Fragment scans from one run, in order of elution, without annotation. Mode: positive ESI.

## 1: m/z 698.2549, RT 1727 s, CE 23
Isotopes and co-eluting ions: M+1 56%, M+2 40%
74.0188; 473 / 94.8737; 568 / 202.0894; 1000 / 223.1158; 666 / 295.1043; 685 / 368.2107; 672 / 369.1215; 563 / 472.2162; 540 / 505.3288; 528 / 520.3433; 599

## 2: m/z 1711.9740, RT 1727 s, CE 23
169.2967; 944 / 171.6927; 963 / 190.7736; 829 / 194.4391; 760 / 205.3571; 816 / 214.7304; 829 / 237.2194; 903 / 265.2465; 864 / 280.2389; 876 / 345.4011; 801 / 547.0303; 957 / 1127.6659; 908 / 1609.8479; 1000

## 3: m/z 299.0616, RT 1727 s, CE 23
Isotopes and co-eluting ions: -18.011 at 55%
51.9534; 798 / 111.9728; 847 / 133.0381; 1000 / 247.3023; 878 / 268.1432; 817 / 281.9476; 816 / 299.0637; 738

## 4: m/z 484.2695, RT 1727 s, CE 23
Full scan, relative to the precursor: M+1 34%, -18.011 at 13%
53.8435; 879 / 54.8520; 973 / 70.6278; 982 / 91.0123; 884 / 95.3749; 882 / 139.5992; 803 / 141.2110; 938 / 200.2213; 860 / 249.7035; 864 / 305.5285; 917 / 328.6578; 1000

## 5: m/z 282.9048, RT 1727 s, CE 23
70.9064; 848 / 70.9090; 828 / 131.0009; 838 / 228.9719; 959 / 256.0381; 1000

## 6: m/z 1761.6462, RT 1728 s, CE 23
156.1481; 792 / 165.8890; 849 / 172.2170; 842 / 883.9775; 859 / 1033.7095; 1000 / 1330.4604; 833 / 1583.1334; 857

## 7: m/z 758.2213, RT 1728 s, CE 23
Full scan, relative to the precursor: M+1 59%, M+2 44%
113.9643; 65 / 149.0452; 161 / 167.0555; 64 / 191.8377; 60 / 202.0894; 114 / 221.0846; 238 / 225.0433; 156 / 239.0958; 272 / 239.2399; 58 / 266.8534; 54 / 281.0513; 340 / 295.1036; 89 / 299.0618; 1000 / 341.0202; 99 / 355.0698; 449 / 359.0281; 358 / 388.9806; 57 / 415.0366; 511 / 429.0882; 578 / 503.1066; 699 / 582.6166; 60 / 657.9164; 56

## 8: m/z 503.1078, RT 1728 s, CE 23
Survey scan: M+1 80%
228.9713; 728 / 232.8519; 510 / 281.0486; 517 / 294.9939; 682 / 299.0615; 829 / 335.1164; 495 / 359.0291; 591 / 415.0380; 1000

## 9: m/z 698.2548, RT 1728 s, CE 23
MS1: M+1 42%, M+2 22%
176.9897; 586 / 202.0895; 1000 / 235.9328; 499 / 242.0169; 574 / 314.7321; 597 / 409.7393; 618 / 492.6563; 654 / 694.7045; 554

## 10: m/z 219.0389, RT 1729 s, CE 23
106.9614; 239 / 134.0219; 259 / 136.8318; 251 / 219.0391; 1000

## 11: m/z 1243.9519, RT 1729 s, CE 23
202.0894; 1000 / 238.3824; 532 / 1138.7362; 671 / 1216.5292; 592

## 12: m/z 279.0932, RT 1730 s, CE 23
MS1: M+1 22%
68.0959; 39 / 133.9603; 38 / 158.8098; 41 / 249.2483; 41 / 279.0933; 1000

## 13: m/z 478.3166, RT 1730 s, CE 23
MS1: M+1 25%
73.9272; 872 / 127.9854; 881 / 206.0620; 1000 / 366.6646; 960

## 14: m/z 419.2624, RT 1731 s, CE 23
64.9837; 201 / 174.8833; 199 / 188.8739; 183 / 199.8850; 191 / 202.0780; 971 / 215.7744; 182 / 216.2093; 187 / 228.9661; 1000 / 259.1226; 231 / 270.1603; 179

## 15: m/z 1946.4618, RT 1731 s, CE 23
152.0422; 193 / 192.0470; 199 / 202.0776; 1000 / 208.2028; 178 / 224.5364; 210 / 228.9725; 738 / 263.9671; 218 / 292.7245; 187 / 434.8615; 208 / 487.2445; 184 / 996.6134; 228 / 1296.9061; 236

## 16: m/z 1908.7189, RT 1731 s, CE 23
202.0780; 1000 / 238.6125; 195 / 238.9722; 210 / 291.6086; 163 / 293.3979; 172 / 296.3896; 204 / 313.6574; 178 / 372.5804; 193 / 463.5929; 182 / 602.3091; 180 / 608.4175; 198 / 988.6412; 195 / 1297.7657; 194 / 1360.8784; 208 / 1450.6974; 184 / 1571.4131; 226

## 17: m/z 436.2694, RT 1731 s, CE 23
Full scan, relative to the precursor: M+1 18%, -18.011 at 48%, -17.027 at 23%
55.9167; 136 / 57.9545; 144 / 67.9292; 127 / 136.9006; 148 / 202.0777; 1000 / 252.8119; 163 / 326.8747; 140

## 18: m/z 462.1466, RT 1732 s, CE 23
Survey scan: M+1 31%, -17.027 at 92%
53.5857; 225 / 70.8420; 216 / 84.5556; 224 / 89.1872; 221 / 93.3245; 233 / 123.7398; 247 / 132.8209; 230 / 202.0779; 1000 / 267.6046; 244

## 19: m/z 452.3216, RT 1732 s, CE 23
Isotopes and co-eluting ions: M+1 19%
88.8680; 192 / 103.0307; 203 / 174.7843; 183 / 189.8142; 185 / 202.0776; 1000

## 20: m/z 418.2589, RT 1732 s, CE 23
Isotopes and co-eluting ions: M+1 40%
140.9757; 181 / 202.0775; 1000 / 272.8894; 193 / 348.7007; 188

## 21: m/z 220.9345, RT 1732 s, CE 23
90.9767; 949 / 98.0970; 178 / 135.9254; 178 / 202.0778; 1000

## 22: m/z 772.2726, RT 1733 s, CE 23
80.9480; 194 / 134.8379; 174 / 202.0777; 1000 / 228.9684; 184 / 550.2267; 154 / 695.9929; 162

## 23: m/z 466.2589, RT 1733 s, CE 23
101.8544; 971 / 133.0826; 945 / 144.8464; 803 / 168.9565; 851 / 179.8034; 1000 / 368.0173; 898 / 437.0081; 834

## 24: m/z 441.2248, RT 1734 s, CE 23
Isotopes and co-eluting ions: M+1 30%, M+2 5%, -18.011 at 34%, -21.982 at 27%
106.0829; 42 / 177.1636; 38 / 177.1934; 43 / 441.2245; 1000

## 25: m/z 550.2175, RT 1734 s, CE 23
78.9269; 942 / 83.9051; 953 / 135.1450; 927 / 189.9444; 887 / 381.1010; 872 / 478.3040; 964 / 500.5107; 1000

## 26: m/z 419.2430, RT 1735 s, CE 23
55.0253; 878 / 88.9780; 1000 / 319.2133; 864 / 408.3009; 786

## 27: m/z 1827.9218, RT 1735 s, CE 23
151.0574; 874 / 153.4568; 806 / 288.2112; 892 / 313.7334; 982 / 343.2613; 829 / 683.8748; 874 / 850.4075; 896 / 1085.1012; 908 / 1275.1373; 836 / 1398.6707; 953 / 1579.3101; 951 / 1789.4202; 1000

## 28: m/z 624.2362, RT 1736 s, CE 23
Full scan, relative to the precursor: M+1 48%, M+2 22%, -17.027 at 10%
201.0710; 462 / 202.0659; 821 / 202.0893; 1000 / 581.4077; 472

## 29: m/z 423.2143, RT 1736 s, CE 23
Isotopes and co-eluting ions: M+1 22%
71.0529; 80 / 77.1044; 87 / 99.0638; 92 / 100.8617; 86 / 112.1445; 73 / 232.0622; 93 / 415.1148; 83 / 423.2134; 1000

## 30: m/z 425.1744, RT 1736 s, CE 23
204.2524; 279 / 233.1491; 272 / 243.0864; 330 / 425.1740; 1000

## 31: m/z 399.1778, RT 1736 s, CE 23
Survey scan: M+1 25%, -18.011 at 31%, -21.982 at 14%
56.9121; 20 / 137.0715; 20 / 147.0252; 22 / 201.0689; 22 / 228.9645; 41 / 301.0761; 22 / 377.0080; 23 / 399.1777; 1000

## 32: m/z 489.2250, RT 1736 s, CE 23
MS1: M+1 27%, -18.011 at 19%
111.8629; 47 / 202.0893; 93 / 203.2095; 53 / 216.9835; 50 / 229.1575; 53 / 393.1101; 48 / 394.8099; 41 / 398.0805; 44 / 400.3255; 48 / 476.0399; 48 / 489.2253; 1000

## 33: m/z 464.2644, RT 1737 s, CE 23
72.9838; 903 / 88.9782; 886 / 141.0375; 1000 / 257.9517; 952 / 362.4183; 995 / 420.1109; 931

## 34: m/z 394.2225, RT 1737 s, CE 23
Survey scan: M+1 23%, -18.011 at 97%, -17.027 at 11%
66.9979; 920 / 71.3400; 797 / 71.5904; 777 / 73.5544; 882 / 79.2720; 990 / 116.8122; 889 / 117.7920; 840 / 146.4829; 855 / 175.7257; 832 / 186.2529; 977 / 217.2738; 1000

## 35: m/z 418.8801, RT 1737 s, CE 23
51.6320; 896 / 57.2933; 913 / 61.9086; 969 / 63.4203; 906 / 69.5888; 803 / 75.3564; 857 / 76.5079; 935 / 79.2383; 926 / 147.3317; 887 / 170.4034; 1000 / 221.1716; 844 / 249.8819; 981

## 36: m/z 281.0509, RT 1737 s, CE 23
59.9964; 206 / 85.0019; 206 / 125.9981; 210 / 228.9665; 1000 / 249.0980; 195 / 273.8767; 188 / 281.0511; 544

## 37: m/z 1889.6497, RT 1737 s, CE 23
151.8796; 367 / 160.1208; 333 / 202.0660; 571 / 228.9698; 1000 / 273.3957; 374 / 455.8254; 349 / 866.4852; 380 / 1083.8732; 471 / 1262.7555; 470

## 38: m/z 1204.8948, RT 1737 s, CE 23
329.0090; 688 / 447.0829; 766 / 459.0389; 967 / 500.8434; 755 / 757.4238; 1000 / 894.1050; 833

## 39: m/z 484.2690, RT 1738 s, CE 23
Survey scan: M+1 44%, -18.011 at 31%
54.1243; 914 / 57.6778; 774 / 58.9915; 891 / 61.5292; 956 / 70.3312; 803 / 72.8295; 746 / 214.8294; 897 / 215.6697; 799 / 303.6654; 862 / 484.2712; 1000

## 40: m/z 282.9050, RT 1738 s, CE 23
52.2225; 1000 / 74.2193; 855 / 86.7692; 894 / 90.6385; 999 / 103.0042; 916 / 127.4498; 868

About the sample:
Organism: Homo sapiens
Mass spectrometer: Thermo Orbitrap Exploris 240
Study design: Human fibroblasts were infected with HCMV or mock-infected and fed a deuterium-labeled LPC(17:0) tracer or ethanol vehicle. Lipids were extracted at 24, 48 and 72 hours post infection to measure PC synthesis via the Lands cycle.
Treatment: mock infection
Strain: HFF-hTERT fibroblasts
Time: 24 hours post infection
Material: cultured fibroblast cells
Run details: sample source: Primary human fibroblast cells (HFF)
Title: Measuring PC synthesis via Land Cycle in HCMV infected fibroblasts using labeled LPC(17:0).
